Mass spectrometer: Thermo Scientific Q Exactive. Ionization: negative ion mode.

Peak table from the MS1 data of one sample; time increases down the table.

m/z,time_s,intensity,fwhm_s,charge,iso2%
253.086,692,1.8e5,8,-,-
216.099,692,2.5e5,7,1,-
239.200,693,1.6e5,2,-,-
85.029,693,9.3e5,13,-,-
178.978,693,5.0e5,2,-,-
201.038,693,4.7e5,41,-,-
171.027,693,1.4e5,27,-,-
239.197,693,2.9e5,7,1,-
95.014,694,5.2e5,3,-,-
179.135,694,4.1e5,3,-,-
92.975,694,3.0e5,2,-,-
153.017,695,3.8e5,12,-,-
238.957,695,2.8e5,9,-,-
115.004,695,2.3e5,1,-,-
88.997,695,1.4e5,6,-,-
286.060,695,3.2e5,8,1,-
94.030,695,1.9e5,8,-,-
95.014,695,6.1e5,2,-,-
101.061,696,7.3e5,4,-,-
89.052,696,1.4e5,4,-,-
263.009,696,5.7e5,7,-,-
143.108,697,5.6e5,322,-,-
175.047,697,1.9e5,9,-,-
302.045,697,5.7e5,12,-,-
375.114,697,1.5e5,22,-,-
99.007,698,4.5e5,2,-,-
72.017,698,2.6e5,7,-,-
115.004,698,2.0e5,4,-,-
97.029,698,1.6e5,30,-,-
197.055,698,1.5e5,20,-,-
179.131,699,3.9e5,3,-,-
239.192,699,2.0e5,3,-,-
95.014,699,5.7e5,3,-,-
114.056,699,3.0e5,8,1,-
119.017,699,9.9e5,2,-,-
90.028,699,5.4e5,18,-,-
238.959,699,3.4e5,12,1,-
94.965,699,3.3e5,27,-,-
83.014,699,1.9e5,3,-,-
214.932,699,1.3e5,7,-,-
118.993,699,1.2e5,5,-,-
120.038,700,6.6e5,49,-,-
547.168,700,1.5e5,27,-,-
241.931,700,1.2e5,17,-,-
419.140,700,5.9e5,20,1,6
225.061,700,5.7e5,27,-,-
125.024,700,4.2e5,15,-,-
321.080,700,8.7e5,29,-,-
87.045,700,7.8e5,128,-,-
261.059,700,6.3e5,33,-,-
162.049,700,5.7e5,30,-,-
119.976,700,3.4e5,17,-,-
102.028,700,2.9e5,30,-,-
226.057,700,2.1e5,28,-,-
245.114,700,1.5e5,9,-,-
114.056,700,3.3e5,2,-,-
222.062,700,1.3e5,26,-,-
101.061,701,7.1e5,7,-,-
144.038,701,3.5e5,14,-,-
431.134,701,3.3e5,7,1,-
135.971,701,2.9e5,9,-,-
83.014,701,2.2e5,4,-,-
135.050,701,1.4e5,9,-,-
223.046,701,2.4e5,24,-,-
115.004,701,1.7e5,2,-,-
299.098,701,1.4e5,21,-,-
114.028,702,5.4e5,27,-,-
381.101,702,4.3e5,34,-,-
92.975,702,3.4e5,5,-,-
145.050,702,3.1e5,12,-,-
89.051,702,1.5e5,4,-,-
215.135,702,1.2e5,7,-,-
106.041,702,7.8e5,1,-,-
179.134,702,6.1e5,7,-,-
361.124,702,3.6e5,23,-,-
178.976,702,2.3e5,3,-,-
72.993,703,6.2e5,33,-,-
129.056,703,3.1e5,16,-,-
167.997,703,9.4e5,16,1,-
95.014,703,6.5e5,5,-,-
112.017,703,1.4e5,25,-,-
106.041,704,6.9e5,2,1,-
103.004,704,3.2e5,7,-,-
179.130,705,2.1e5,3,-,-
88.998,705,1.5e5,7,-,-
191.019,705,2.6e5,40,-,-
121.031,705,1.7e5,38,-,-
177.040,705,3.2e5,42,-,-
72.017,705,2.6e5,14,-,-
207.051,705,2.3e5,31,-,-
244.055,706,4.0e5,42,-,-
102.056,706,3.8e5,4,-,-
366.108,706,3.1e5,41,-,-
324.050,706,1.4e5,10,-,-
118.994,706,1.2e5,7,-,-
125.024,706,4.1e5,14,-,-
441.122,706,2.5e5,25,-,-
83.014,706,2.0e5,3,-,-
335.067,707,1.7e5,12,-,-
106.041,707,5.3e5,1,-,-
92.975,707,3.6e5,2,-,-
144.066,707,3.4e5,7,-,-
189.059,707,7.5e5,7,1,-
101.061,707,7.3e5,72,-,-
121.039,707,1.5e5,41,-,-
170.046,707,1.4e5,7,-,-
239.195,708,3.0e5,9,1,-
179.133,708,5.4e5,8,-,-
89.051,708,1.4e5,9,-,-
134.895,708,9.1e5,2,-,-
162.839,708,7.6e5,1,-,-
160.842,708,7.1e5,2,-,-
98.967,708,3.4e5,3,-,-
92.928,708,2.9e5,2,-,-
116.973,708,2.9e5,12,-,-
395.096,708,2.5e5,3,-,-
117.075,708,2.2e5,13,-,-
94.925,708,2.1e5,2,-,-
238.961,708,2.0e5,6,-,-
383.099,708,1.5e5,22,-,-
187.861,708,1.4e5,2,-,-
153.017,709,3.5e5,2,-,-
134.895,709,3.2e5,3,-,-
96.962,709,1.5e5,71,-,-
106.041,709,5.9e5,2,-,-
202.072,709,2.4e5,7,-,-
102.056,710,4.9e5,2,-,-
363.098,710,1.5e5,7,-,-
179.135,710,3.1e5,3,-,-
106.041,711,4.5e5,2,-,-
99.009,711,3.7e5,9,-,-
237.061,711,2.2e5,31,-,-
83.014,711,1.6e5,5,-,-
178.981,711,3.5e5,6,-,-
92.975,711,3.2e5,4,-,-
129.092,711,3.0e5,6,-,-
179.130,711,2.2e5,5,-,-
88.998,711,1.3e5,6,-,-
102.056,712,5.3e5,2,-,-
125.018,712,4.1e5,3,-,-
207.081,712,1.5e5,8,-,-
83.014,713,1.3e5,6,-,-
94.965,713,3.9e5,63,-,-
431.134,713,3.1e5,8,1,-
129.056,713,2.9e5,4,1,-
98.007,713,1.8e5,3,-,-
129.019,714,2.1e5,6,-,-
273.052,714,1.9e5,7,-,-
96.970,714,4.2e5,4,-,-
253.066,714,1.2e5,8,-,-
106.041,715,6.3e5,4,-,-
114.056,715,5.2e5,19,-,-
96.970,715,4.0e5,1,-,-
408.144,716,1.5e5,9,1,-
178.980,716,2.7e5,3,-,-
238.960,716,1.4e5,2,-,-
129.092,716,3.0e5,78,1,-
98.007,716,2.9e5,9,-,-
336.050,716,1.6e5,13,-,-
278.981,716,1.5e5,13,-,-
179.130,716,1.2e5,2,-,-
179.038,718,7.2e5,103,-,-
228.081,718,4.7e5,10,-,-
125.018,718,9.4e5,11,1,-
170.046,719,1.3e5,8,-,-
144.066,720,3.3e5,9,-,-
363.098,721,1.6e5,8,-,-
255.047,723,1.3e5,26,-,-
231.098,723,1.3e5,9,-,-
143.991,724,1.3e5,54,-,-
240.036,727,1.4e5,20,-,-
256.082,730,1.5e5,10,-,-
212.093,730,4.7e5,10,-,-
136.892,731,8.6e5,42,-,-
96.970,731,7.5e5,68,-,-
135.895,731,3.1e5,47,-,-
119.947,731,2.0e5,50,-,-
132.900,732,1.3e5,44,-,-
129.019,733,3.2e5,16,-,-
308.099,737,2.7e5,31,1,-
359.125,739,1.2e5,12,-,-
181.009,743,2.1e5,49,-,-
245.114,743,1.6e5,13,1,-
162.960,744,1.3e5,42,-,-
172.958,745,1.8e5,57,-,-
139.023,746,1.6e5,11,-,-
101.981,746,1.4e5,44,-,-
156.024,746,3.3e5,14,-,-
183.013,746,3.0e5,9,-,-
184.018,746,1.3e5,14,-,-
243.092,747,3.5e5,14,1,6
106.041,747,7.2e5,8,-,-
124.010,747,3.4e5,13,-,-
140.029,748,2.2e5,14,-,-
144.975,748,1.3e5,48,-,-
103.004,749,9.7e5,19,1,-
100.986,750,2.0e5,50,-,-
391.571,751,2.4e5,9,-,-
784.149,752,3.9e5,10,1,8
362.103,753,1.2e5,13,1,-
